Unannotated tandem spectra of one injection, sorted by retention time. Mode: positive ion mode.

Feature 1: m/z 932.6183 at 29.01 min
914.7789;100
747.5189;44
525.4317;40
915.6638;32
287.0290;31
886.6268;18
873.8478;16
691.3068;15
732.8135;15
639.3336;14
435.3213;13
579.2036;12
642.3532;11
574.4083;11

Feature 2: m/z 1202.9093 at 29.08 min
1185.6467;100
1189.2900;99
1132.6229;78
1147.8389;77
1145.6201;76
1118.7067;64
981.6116;59
1149.0984;58
977.0158;56
1129.8815;55
1146.7188;53
1121.9993;52
817.6844;47
842.5822;42

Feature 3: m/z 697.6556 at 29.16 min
679.5510;100
641.3882;84
680.3771;72
599.5346;34
184.0810;28
661.6091;21
312.3779;19
689.2400;16
585.4133;15
311.3235;14
623.5743;12
651.4861;10
577.5551;10
323.3268;10

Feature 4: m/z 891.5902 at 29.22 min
706.5946;100
631.6381;76
873.6055;69
298.2575;17
583.4636;15
299.3639;11
607.4597;10
874.5324;10
856.7162;9
505.2912;9
855.7632;9
539.3203;7
819.7539;7
835.5712;7

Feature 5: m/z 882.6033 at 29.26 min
864.6667;100
622.5710;60
544.3672;43
795.6288;37
865.6037;33
882.6027;24
283.0632;24
863.9874;17
847.6998;14
724.5750;14
564.4125;13
286.9773;13
723.4669;10
621.5325;10

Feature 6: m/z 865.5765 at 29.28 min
680.6143;100
847.6278;81
605.6027;26
654.5723;22
848.5825;16
829.7357;11
806.5417;6
679.6924;6
805.6041;5
592.4907;5
527.6189;5
734.6102;5
809.5844;5
857.3909;5

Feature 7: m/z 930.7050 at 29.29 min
912.7023;100
670.6333;34
913.5912;29
638.4723;26
894.6026;20
918.1899;19
895.6451;18
287.0963;15
822.6334;14
887.8483;14
874.5829;14
299.0113;13
618.1140;13
886.5966;13

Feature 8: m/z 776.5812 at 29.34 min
591.5710;100
758.6019;79
184.0079;42
577.5582;11
759.2668;4
592.2778;3

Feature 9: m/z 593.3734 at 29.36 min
537.3347;100
575.5245;79
585.1420;46
547.5009;32
459.2491;21
536.5250;18
519.4178;16
557.4045;15
576.4660;13
253.2504;12
265.0843;12
267.2286;9
574.8036;9
266.1235;9

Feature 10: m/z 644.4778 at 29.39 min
132.1083;100
359.3062;92
341.3229;70
626.5454;52
627.5130;47
285.2553;43
267.2496;29
360.3196;25
342.3229;20
191.1677;18
303.2863;18
609.5073;17
625.6046;15
355.3596;12

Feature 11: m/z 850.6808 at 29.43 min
513.3715;100
651.5737;13
832.5853;12
457.2769;8
665.5841;7
577.5568;6
551.6105;4

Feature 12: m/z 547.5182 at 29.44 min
210.1576;100
530.5056;77
227.1552;32
512.5153;4
529.5097;4
531.1544;3

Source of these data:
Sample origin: Homo sapiens
Instrument: LTQ Orbitrap Velos
Study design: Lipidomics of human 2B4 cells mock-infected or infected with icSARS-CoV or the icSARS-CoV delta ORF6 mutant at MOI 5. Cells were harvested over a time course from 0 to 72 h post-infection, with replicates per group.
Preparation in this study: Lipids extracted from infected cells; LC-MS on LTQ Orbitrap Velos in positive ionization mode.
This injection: time: 72 h post-infection; strain: 2B4; dose: MOI 5; method: lipidomics, positive ionization, LTQ Orbitrap Velos; treatment: icSARS-CoV infection; material: cells
Study: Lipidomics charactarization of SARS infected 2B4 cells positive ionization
